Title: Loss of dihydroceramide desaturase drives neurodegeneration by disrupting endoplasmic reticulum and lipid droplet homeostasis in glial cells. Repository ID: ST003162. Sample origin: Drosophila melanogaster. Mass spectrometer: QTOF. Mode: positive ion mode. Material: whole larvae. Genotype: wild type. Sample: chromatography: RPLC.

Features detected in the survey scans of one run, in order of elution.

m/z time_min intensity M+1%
139.123 15.61 2.8e3 -
136.112 15.61 1.9e3 -
633.506 15.61 1.4e3 -
676.491 15.62 1.1e4 44
88.087 15.62 3.4e3 -
612.547 15.62 2.0e3 -
506.420 15.63 1.5e3 -
104.107 15.63 1.4e3 -
155.129 15.64 2.1e3 -
85.051 15.64 3.0e3 -
425.215 15.64 1.6e3 -
318.241 15.64 1.5e3 -
152.107 15.64 1.5e3 -
198.953 15.64 1.5e3 -
698.492 15.65 3.9e3 64
768.573 15.65 2.7e3 62
504.353 15.65 1.8e3 -
110.009 15.65 1.7e3 -
686.181 15.66 2.2e3 60
317.241 15.66 2.2e3 -
225.210 15.66 2.0e3 -
363.230 15.66 1.5e3 -
220.935 15.67 2.1e3 -
160.180 15.69 1.6e3 -
662.607 15.69 1.5e3 -
239.225 15.69 3.5e3 27
441.298 15.69 2.1e3 41
122.054 15.69 1.7e3 -
368.425 15.69 1.7e3 -
808.524 15.70 3.3e3 50
84.960 15.72 2.8e3 -
304.300 15.72 2.2e3 -
111.091 15.72 2.0e3 -
744.494 15.72 1.7e3 50
369.384 15.72 1.5e3 -
557.418 15.73 7.2e3 41
852.476 15.73 2.2e3 -
600.514 15.73 1.9e3 -
827.627 15.74 2.4e3 -
828.627 15.74 2.1e3 58
625.590 15.74 2.1e3 -
938.468 15.74 2.0e3 -
841.642 15.74 4.1e3 56
552.463 15.74 3.8e3 -
125.107 15.74 3.8e3 -
778.478 15.74 3.6e3 47
599.504 15.74 2.7e3 -
573.392 15.74 2.6e3 49
566.525 15.74 2.4e3 46
720.541 15.74 2.4e3 -
186.222 15.74 1.8e3 -
800.460 15.74 1.4e3 45
1215.768 15.75 7.1e3 77
479.410 15.75 6.4e3 36
609.593 15.75 3.6e3 -
598.540 15.75 3.2e3 48
1237.822 15.75 2.2e3 81
624.592 15.75 1.6e3 -
764.576 15.75 1.5e3 -
90.119 15.75 1.3e3 -
1210.812 15.76 9.6e3 75
271.227 15.76 9.0e3 -
546.427 15.76 4.1e3 35
552.508 15.76 2.9e3 42
595.577 15.76 2.6e3 37
1026.867 15.76 2.4e3 75
610.587 15.76 2.0e3 -
587.389 15.76 1.9e3 -
1251.837 15.76 1.7e3 95
497.420 15.76 1.7e3 -
960.449 15.76 1.6e3 -
541.459 15.76 1.4e3 -
1015.814 15.77 7.4e3 66
479.440 15.77 4.3e3 34
272.231 15.77 2.9e3 -
1231.741 15.78 4.2e3 85
457.461 15.78 4.2e3 41
583.433 15.79 2.3e3 53
578.477 15.79 1.4e3 45
850.250 15.79 1.0e4 83
131.162 15.79 2.6e3 -
724.489 15.79 2.5e3 49
545.418 15.79 2.3e3 -
142.159 15.80 1.5e3 -
749.517 15.81 3.4e3 47
942.524 15.81 2.9e3 46
791.609 15.82 8.1e3 32
812.495 15.82 7.8e3 46
890.510 15.82 7.5e3 54
936.502 15.82 1.8e3 65
958.498 15.82 1.5e3 -
839.512 15.83 1.0e4 51
952.480 15.83 2.6e3 63
874.488 15.83 2.2e3 70
855.486 15.83 1.6e3 87
862.658 15.84 2.4e3 -
941.468 15.84 1.5e3 -
1124.293 15.84 1.4e3 125
542.443 15.84 2.2e3 -
1501.560 15.84 2.1e3 120
1135.786 15.84 1.8e3 -
776.590 15.84 1.7e3 -
930.499 15.85 5.1e3 48
1144.810 15.85 2.9e3 -
868.514 15.85 1.5e3 -
1144.309 15.86 4.7e3 -
816.506 15.86 2.5e3 -
1490.079 15.86 2.3e3 123
1180.784 15.86 1.6e3 -
1220.283 15.86 1.6e3 -
786.024 15.86 1.6e3 -
1503.060 15.86 1.5e3 -
1472.067 15.87 3.4e3 89
1494.055 15.87 2.2e3 113
745.049 15.88 4.5e3 -
800.529 15.88 2.8e3 61
681.575 15.88 2.0e3 -
1516.564 15.88 2.0e3 86
1152.300 15.88 1.9e3 -
1518.068 15.88 1.8e3 -
1208.790 15.88 1.7e3 -
125.000 15.88 1.5e3 -
184.073 15.89 8.1e3 -
680.546 15.89 3.3e3 -
681.563 15.89 2.5e3 -
1521.579 15.89 1.5e3 -
1475.085 15.89 9.3e3 176
1109.317 15.89 7.9e3 131
751.529 15.89 3.8e3 82
1515.562 15.89 2.1e3 115
1128.297 15.89 1.8e3 121
1483.573 15.89 1.7e3 105
1517.058 15.90 2.0e3 -
1219.783 15.90 2.0e3 -
1145.311 15.90 1.7e3 -
785.520 15.90 1.6e3 -
385.755 15.90 1.5e3 -
1117.301 15.91 2.3e3 138
1143.306 15.92 4.1e3 138
1149.289 15.92 1.9e3 -
1520.074 15.92 1.7e3 152
1554.067 15.92 1.6e3 109
1154.303 15.93 3.3e3 123
853.507 15.94 2.3e3 66
763.026 15.94 1.9e3 -
1188.297 15.94 1.9e3 -
1219.282 15.94 1.7e3 -
861.655 15.94 3.7e3 -
1149.791 15.94 2.6e3 103
852.503 15.94 2.4e3 -
1162.797 15.94 2.1e3 111
136.112 15.94 1.6e3 -
953.484 15.94 1.6e3 -
936.501 15.94 1.5e3 -
855.488 15.94 1.4e3 -
773.515 15.95 3.7e3 26
1122.818 15.95 2.1e3 69
942.523 15.95 1.5e3 -
100.076 15.95 1.4e3 -
891.514 15.96 3.2e3 -
815.497 15.96 1.8e3 -
139.123 15.96 1.8e3 -
724.488 15.96 1.7e3 45
523.376 15.97 6.4e3 29
840.514 15.97 4.5e3 38
991.814 15.97 3.0e3 54
131.163 15.97 1.7e3 -
1489.598 15.97 1.5e3 -
403.233 15.97 1.4e3 -
522.597 15.98 9.5e3 42
1133.318 15.98 6.9e3 125
257.211 15.98 5.2e3 20
88.088 15.98 1.6e3 -
516.426 15.98 1.6e3 -
146.165 15.98 1.6e3 -
586.539 15.98 1.5e3 -
766.571 15.98 1.4e3 -
578.478 15.98 1.4e3 -
757.054 15.98 5.3e3 25
285.243 15.98 5.3e3 27
859.529 15.98 3.1e3 72
485.420 15.98 2.3e3 -
1501.098 15.98 1.5e3 139
1146.326 15.99 8.7e3 132
1512.096 15.99 6.3e3 110
1512.599 15.99 2.4e3 290
917.529 15.99 2.0e3 -
85.910 15.99 1.5e3 -
837.547 16.00 4.6e3 77
864.513 16.00 1.9e3 -
1169.322 16.00 1.5e3 128
1525.104 16.01 2.8e3 154
1135.831 16.01 2.5e3 80
1189.815 16.01 1.7e3 -
854.574 16.02 3.5e3 56
843.525 16.02 1.4e3 -
1541.122 16.03 4.0e3 -
1167.318 16.03 1.8e3 111
542.443 16.04 2.2e3 -
1607.101 16.04 2.1e3 -
1527.116 16.05 8.6e3 175
1148.339 16.05 6.6e3 -
1149.843 16.05 4.3e3 -
540.462 16.05 3.5e3 36
1156.323 16.05 1.9e3 141
1546.601 16.05 1.4e3 -
1161.340 16.06 5.3e3 -
777.544 16.06 3.8e3 100
1572.606 16.06 2.2e3 104
1161.841 16.06 1.9e3 -
1581.100 16.06 1.8e3 -
457.462 16.06 1.3e3 -
1150.344 16.07 2.3e3 -
1190.316 16.07 2.2e3 86
804.552 16.07 1.7e3 -
1570.099 16.07 1.6e3 -
1535.603 16.07 1.5e3 118
1148.841 16.08 8.7e3 81
771.065 16.08 4.2e3 66
1569.599 16.08 2.2e3 -
1567.593 16.08 1.9e3 116
1606.096 16.08 1.6e3 99
1581.603 16.08 1.5e3 -
768.580 16.08 1.4e3 -
728.522 16.09 7.9e3 43
1182.831 16.09 5.1e3 97
957.517 16.09 2.3e3 -
1202.822 16.09 1.7e3 -
812.040 16.09 1.7e3 -
1227.319 16.09 1.4e3 -
664.492 16.10 6.0e3 43
1193.326 16.10 2.8e3 108
1190.819 16.10 2.4e3 -
1194.829 16.10 2.2e3 -
804.050 16.10 1.8e3 -
1188.312 16.11 2.0e3 124
398.763 16.11 1.9e3 -
1258.806 16.11 1.8e3 76
826.543 16.12 2.7e3 -
1227.820 16.12 2.2e3 -
843.526 16.12 1.6e3 -
956.514 16.13 4.0e3 -
658.524 16.13 2.9e3 -
878.519 16.13 2.2e3 -
568.458 16.13 1.8e3 -
1219.806 16.13 1.5e3 -
603.535 16.14 7.2e3 47
880.590 16.15 4.4e3 54
1193.827 16.15 4.1e3 -
1183.832 16.15 3.1e3 -
842.521 16.15 2.3e3 -
885.544 16.15 1.9e3 -
789.041 16.15 1.5e3 -
1228.321 16.16 1.7e3 -
803.549 16.16 1.6e3 -
827.545 16.16 1.6e3 -
1111.312 16.16 1.5e3 -
257.211 16.16 1.5e3 -
1490.594 16.17 1.8e3 -
1184.333 16.17 1.5e3 -
1182.329 16.18 3.4e3 -
1419.090 16.18 2.2e3 92
520.509 16.18 2.0e3 -
1441.070 16.18 1.3e3 -
1201.819 16.18 1.8e3 116
802.605 16.18 1.6e3 -
1111.815 16.18 1.4e3 -
967.485 16.18 1.4e3 -
683.510 16.19 7.5e3 45
879.522 16.19 2.0e3 -
849.542 16.20 9.9e3 31
887.670 16.20 3.8e3 56
900.503 16.20 2.2e3 -
609.593 16.20 2.2e3 -
978.496 16.21 2.0e3 -
774.554 16.21 1.5e3 102
962.517 16.21 1.4e3 -
841.514 16.21 1.4e3 -
865.528 16.22 6.9e3 50
838.511 16.22 5.5e3 -
916.526 16.22 4.6e3 53
1504.580 16.22 2.0e3 119
1504.113 16.22 1.7e3 -
100.076 16.23 1.4e3 -
968.542 16.23 1.7e3 -
1125.302 16.23 1.7e3 157
1136.293 16.23 1.6e3 106
122.054 16.23 1.4e3 -
1470.050 16.24 4.2e3 84
1172.339 16.24 2.5e3 133
545.417 16.24 2.1e3 -
864.526 16.24 1.8e3 -
1492.034 16.24 1.7e3 96
673.546 16.24 1.6e3 -
1517.587 16.24 1.5e3 72
793.561 16.25 6.7e3 85
1448.068 16.25 5.8e3 87
734.471 16.25 5.7e3 41
612.556 16.25 3.4e3 46
1185.348 16.25 1.4e3 141
1043.845 16.26 3.9e3 78
783.070 16.26 2.2e3 -
892.545 16.26 1.4e3 -
57.069 16.26 1.4e3 -
1542.145 16.27 7.5e3 87
511.436 16.27 5.9e3 33
97.075 16.27 1.6e3 -
777.611 16.28 5.1e3 -
728.462 16.28 4.5e3 44
1401.987 16.28 4.1e3 86
1530.594 16.28 1.5e3 81
1496.564 16.28 2.5e3 55
1518.049 16.28 1.8e3 81
653.573 16.29 1.5e3 -
1499.071 16.29 1.3e3 -
1496.065 16.30 7.2e3 105
778.614 16.30 2.6e3 -
603.534 16.31 1.0e4 49
863.564 16.31 4.3e3 -
1478.047 16.31 3.0e3 87
1151.315 16.31 1.8e3 152
1533.611 16.31 1.7e3 -
1545.117 16.31 1.7e3 -
568.458 16.32 4.1e3 -
703.537 16.32 2.4e3 -
1530.137 16.32 1.8e3 120
889.663 16.32 1.8e3 58
1579.145 16.33 2.3e3 177
1572.152 16.33 2.0e3 -
804.061 16.33 1.5e3 -
749.534 16.33 4.7e3 46
913.685 16.33 4.2e3 57
864.560 16.33 2.5e3 -
1532.608 16.33 2.1e3 102
1187.862 16.33 1.8e3 98
1573.125 16.33 1.6e3 -
1534.111 16.33 1.6e3 -
1554.602 16.33 1.4e3 116
1543.604 16.34 2.8e3 80
1567.138 16.34 1.6e3 -
795.576 16.35 6.8e3 93
1198.356 16.35 5.1e3 141
1590.142 16.35 4.0e3 113
772.520 16.35 1.8e3 -
1590.643 16.35 1.4e3 74
982.530 16.36 1.7e3 65
852.559 16.36 1.6e3 -
1187.361 16.36 1.5e3 -
1556.093 16.36 1.4e3 98
832.506 16.37 2.4e3 51
874.554 16.37 1.0e4 51
891.544 16.37 5.1e3 51
771.515 16.37 3.9e3 -
864.528 16.37 3.1e3 70
942.541 16.38 4.0e3 45
1164.823 16.38 1.8e3 -
994.556 16.39 1.8e3 60
1406.020 16.39 1.8e3 70
687.543 16.39 1.7e3 40
1544.069 16.39 1.6e3 90
1175.817 16.39 1.5e3 -
1522.079 16.40 4.0e3 98
1500.097 16.41 5.1e3 100
801.548 16.41 4.4e3 70
548.444 16.41 3.0e3 -
611.608 16.42 3.4e3 53
597.593 16.42 3.1e3 42
1042.898 16.42 3.1e3 -
756.482 16.42 2.1e3 -
677.582 16.43 8.2e3 46
521.419 16.43 3.4e3 -
516.461 16.43 3.1e3 38
519.441 16.44 6.5e3 48
311.258 16.44 4.5e3 29
149.023 16.44 1.9e3 -
537.451 16.45 1.9e3 50
682.565 16.45 1.8e3 35
541.538 16.45 1.5e3 -
229.217 16.45 1.4e3 -
700.572 16.46 1.0e4 41
1454.019 16.46 9.6e3 108
803.627 16.46 8.4e3 59
303.253 16.46 1.7e3 -
211.206 16.46 1.6e3 -
280.263 16.46 1.6e3 -
403.233 16.47 2.5e3 -
296.259 16.47 2.5e3 -
1069.859 16.47 2.0e3 81
1454.520 16.47 2.0e3 -
668.619 16.47 4.3e3 47
703.538 16.47 2.4e3 -
797.592 16.47 1.6e3 -
209.191 16.47 1.5e3 -
810.600 16.48 6.6e3 54
792.575 16.48 6.2e3 -
419.316 16.48 4.8e3 34
516.426 16.48 3.5e3 35
572.471 16.48 2.8e3 45
488.395 16.48 1.5e3 -
612.556 16.49 1.0e4 44
